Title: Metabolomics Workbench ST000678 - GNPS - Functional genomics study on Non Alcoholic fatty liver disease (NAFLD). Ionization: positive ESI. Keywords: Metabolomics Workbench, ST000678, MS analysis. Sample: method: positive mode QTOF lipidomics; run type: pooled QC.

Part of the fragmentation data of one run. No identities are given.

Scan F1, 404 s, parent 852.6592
184.072:11 751.550:2 794.609:100 834.605:4 852.659:32

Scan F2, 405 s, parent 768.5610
184.073:80 528.346:3 579.535:8 627.535:100

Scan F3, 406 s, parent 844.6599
184.073:11 786.603:100 844.648:26

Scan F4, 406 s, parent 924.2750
207.032:1 221.081:1 223.063:2 266.999:3 281.051:6 297.082:2 341.016:8 355.069:27 371.101:24 415.041:1 429.088:21 445.118:15 463.134:1 503.109:3 519.137:3 577.125:2 593.153:1 651.144:1 667.190:1 873.186:1 889.234:14 924.271:100

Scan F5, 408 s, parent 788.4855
86.097:2 124.999:6 184.072:100 185.076:50 186.077:24 786.095:10

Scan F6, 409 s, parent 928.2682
184.072:10 341.011:9 342.018:6 355.073:7 356.069:10 357.065:11 358.058:4 371.092:4 372.096:17 373.106:14 431.085:13 432.086:9 433.086:8 448.122:6 449.115:4 520.130:6 786.597:58 786.646:5 868.587:6 893.216:14 893.269:5 928.281:100

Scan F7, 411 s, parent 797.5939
184.073:100 185.076:13 625.520:5 749.510:7 786.602:62

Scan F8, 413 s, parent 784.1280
124.999:2 184.073:100 185.077:10 782.578:2

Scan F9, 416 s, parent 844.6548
184.073:12 786.604:100 844.642:44

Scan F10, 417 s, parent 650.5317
93.065:3 339.297:32 615.500:100 633.515:5

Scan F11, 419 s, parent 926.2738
281.062:3 282.053:3 341.024:3 342.018:6 343.021:3 355.066:6 356.069:6 357.062:4 371.108:8 372.111:3 373.099:5 429.079:4 429.094:3 430.087:3 431.096:3 445.130:6 446.154:3 447.126:5 844.628:5 891.230:15 891.250:5 926.280:100

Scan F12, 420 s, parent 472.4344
83.050:2 111.045:22 115.073:5 129.053:11 143.068:20 423.395:40 455.418:100 455.448:7 472.439:13

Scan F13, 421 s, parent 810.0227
124.999:3 184.073:100 626.509:4 627.544:2 750.516:6 751.509:3 784.558:4 791.653:2

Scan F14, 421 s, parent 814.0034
124.999:4 184.073:100 185.075:15 811.019:3

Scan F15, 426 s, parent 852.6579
184.073:13 301.139:3 574.521:61 765.593:2 794.605:100 852.661:83

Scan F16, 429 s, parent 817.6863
184.073:24 465.352:3 758.508:1 759.638:32 799.673:2 817.680:100

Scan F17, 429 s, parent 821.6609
184.073:74 185.076:10 762.548:11 762.610:5 763.608:100

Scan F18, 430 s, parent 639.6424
88.114:36 264.265:10 534.518:33 552.529:12 622.305:4 622.400:4 639.645:100

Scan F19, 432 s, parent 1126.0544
574.519:100 810.613:3 1126.057:66

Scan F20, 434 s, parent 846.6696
184.073:12 788.618:100

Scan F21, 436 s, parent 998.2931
207.032:1 221.084:1 223.063:1 267.000:2 281.052:6 297.083:1 341.019:7 355.071:19 371.102:21 415.037:1 429.089:16 445.120:15 503.109:8 519.140:3 593.160:1 725.167:1 741.196:1 947.222:1 963.253:14 995.098:1 998.292:100

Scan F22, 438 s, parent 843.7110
184.073:21 681.619:3 784.539:4 785.655:100

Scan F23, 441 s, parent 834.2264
184.073:2 207.032:1 223.063:4 266.999:5 281.051:7 297.082:3 341.019:8 355.071:29 371.101:34 429.089:13 445.120:21 447.097:2 503.105:2 650.591:3 651.534:1 651.588:7 774.582:3 775.579:10 775.659:1 776.623:2 834.223:100

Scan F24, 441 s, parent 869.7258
184.072:14 811.672:100

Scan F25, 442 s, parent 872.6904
184.072:12 439.268:3 814.633:100

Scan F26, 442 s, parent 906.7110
184.072:7 821.639:2 821.685:3 848.659:100 906.701:30

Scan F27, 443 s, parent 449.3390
59.063:49 419.310:11 419.330:2 449.339:100

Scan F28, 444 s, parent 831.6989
184.072:23 773.654:28 813.685:1 829.039:1 831.695:100

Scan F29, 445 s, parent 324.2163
149.023:60 205.087:24 279.165:20 282.164:9 282.187:9 324.219:100

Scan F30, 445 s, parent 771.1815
184.070:9 566.555:36 588.546:25 711.523:45 712.524:35 712.550:100 713.480:9 713.506:73

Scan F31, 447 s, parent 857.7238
184.073:15 797.642:7 799.666:100

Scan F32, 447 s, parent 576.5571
89.060:4 107.069:1 133.083:7 149.018:2 150.023:4 177.111:5 195.121:20 236.234:1 281.168:1 576.553:100

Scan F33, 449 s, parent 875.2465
59.061:5 184.073:100 185.076:11 788.589:7 815.596:6 816.614:5 821.637:9 822.647:5 875.259:46

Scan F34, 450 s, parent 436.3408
149.026:25 167.031:9 217.043:5 261.037:8 279.154:5 377.121:12 391.281:24 391.298:13 401.326:6 436.346:100

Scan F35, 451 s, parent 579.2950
301.141:100 579.292:17

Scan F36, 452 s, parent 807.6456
143.157:4 144.159:1 184.072:3 185.077:1 624.554:4 624.571:1 624.595:3 624.605:1 624.634:1 663.456:1 664.466:3 666.577:4 746.603:1 748.491:2 748.573:16 748.631:1 749.621:4 807.634:100

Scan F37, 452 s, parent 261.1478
54.988:9 98.974:100 99.981:38 141.006:60 158.991:63 159.012:63 226.147:57

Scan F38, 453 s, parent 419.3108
57.076:22 71.088:24 149.020:58 162.943:24 222.026:71 262.248:100

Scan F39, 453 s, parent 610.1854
73.048:1 147.065:2 221.084:11 266.999:10 281.052:11 311.260:7 313.274:15 326.964:2 337.275:13 339.290:7 355.071:52 371.104:2 400.986:6 415.041:4 489.058:2 575.506:36 577.133:3 593.160:1 593.521:3 610.186:100

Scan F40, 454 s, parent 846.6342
184.075:13 184.181:2 663.550:2 666.615:2 787.542:3 787.566:5 787.652:2 788.674:76 846.631:100

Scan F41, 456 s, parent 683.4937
497.273:7 498.275:6 553.345:4 554.340:11 609.403:7 610.399:19 665.460:5 666.465:100 683.489:16

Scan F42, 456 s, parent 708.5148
383.140:2 439.206:2 495.266:13 551.329:13 607.394:28 663.452:56 708.510:100

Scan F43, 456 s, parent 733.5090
71.063:11 184.064:2 340.278:5 394.312:1 395.320:2 592.550:3 733.509:100

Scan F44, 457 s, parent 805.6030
143.120:5 143.154:74 184.074:7 385.267:3 385.285:2 386.280:13 421.336:8 745.459:6 769.660:4 787.651:3 805.605:100

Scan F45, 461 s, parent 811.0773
184.074:5 626.584:10 627.589:65 628.589:3 750.561:3 750.603:3 751.583:100 752.555:3 752.591:12

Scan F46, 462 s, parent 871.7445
184.072:14 811.665:3 813.686:100 871.735:15

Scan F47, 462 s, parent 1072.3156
221.082:1 223.063:1 266.998:2 281.051:5 297.082:1 341.017:5 355.070:17 371.102:16 415.037:1 429.088:12 445.120:11 503.108:5 519.138:2 577.125:2 593.162:1 799.179:1 815.218:1 1021.231:1 1037.272:13 1072.311:100

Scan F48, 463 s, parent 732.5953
184.077:2 339.293:3 340.291:3 369.343:2 393.295:4 394.295:2 468.338:2 591.570:59 664.459:3 715.513:1 732.589:100

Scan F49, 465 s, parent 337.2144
59.063:100 201.041:8 291.216:4 337.213:37

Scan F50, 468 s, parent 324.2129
149.023:100 205.081:13 205.091:20 265.163:17 279.162:88 289.202:24 307.170:12 324.216:31

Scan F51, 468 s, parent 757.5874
184.074:1 322.349:1 336.343:1 337.275:12 338.278:12 420.324:7 421.331:8 461.307:1 615.573:1 616.580:7 739.549:1 739.605:1 757.594:100

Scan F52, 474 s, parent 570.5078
159.116:2 161.132:4 165.166:4 183.212:2 189.161:6 229.187:7 287.270:4 313.287:4 314.277:6 369.351:100 521.503:3 535.502:4 552.504:24 553.427:4 553.467:4

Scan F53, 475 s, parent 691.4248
301.142:35 413.265:100 691.422:44

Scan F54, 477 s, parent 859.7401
184.072:18 560.404:2 562.410:3 640.617:2 764.599:2 801.686:100 823.680:4

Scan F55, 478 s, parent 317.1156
256.962:23 256.992:2 282.215:4 317.113:100

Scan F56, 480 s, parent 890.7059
149.019:7 184.075:14 205.086:9 279.158:32 296.181:3 313.270:13 339.292:16 429.389:4 577.521:100 595.532:11 612.562:73 707.564:6 707.589:7 759.568:4 803.681:15 808.636:3 831.582:10 831.628:9 832.680:23 855.647:5 855.735:3 873.676:7

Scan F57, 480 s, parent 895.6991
301.141:16 617.512:100 837.692:3

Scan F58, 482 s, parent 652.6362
59.061:5 263.241:6 301.142:4 337.278:5 355.284:61 355.314:5 379.288:39 381.296:7 407.332:8 435.342:22 435.380:6 463.375:8 519.441:14 547.467:4 547.484:10 575.511:34 576.565:5 603.527:5 617.542:9 617.564:10 634.618:26 652.635:100

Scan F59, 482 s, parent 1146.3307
221.084:2 223.064:1 266.998:2 281.051:6 297.085:1 341.019:7 355.071:21 371.102:20 415.036:1 429.090:19 445.121:16 503.108:7 519.139:4 577.125:2 651.151:1 741.205:1 873.210:1 889.240:1 1095.260:1 1111.294:22 1142.672:1 1146.330:100

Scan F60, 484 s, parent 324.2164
59.048:2 149.022:65 205.082:30 279.164:60 289.188:4 307.243:2 324.217:100

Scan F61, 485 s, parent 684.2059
73.047:1 147.065:2 207.032:4 221.084:8 267.000:4 281.052:6 295.102:2 324.986:1 341.019:26 355.070:19 400.986:4 429.090:45 445.121:1 475.003:1 489.054:2 684.203:100

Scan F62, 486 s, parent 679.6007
59.062:12 379.266:1 379.282:2 379.303:1 380.293:3 381.288:2 381.305:3 382.300:5 382.319:2 384.291:1 384.312:1 490.401:3 517.440:1 602.521:3 603.603:3 661.655:2 662.458:1 662.478:1 662.626:1 663.448:3 679.597:100

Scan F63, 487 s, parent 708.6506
88.114:8 495.257:8 551.311:21 551.335:5 551.355:9 607.378:11 607.421:7 663.455:100 673.644:8 691.476:27
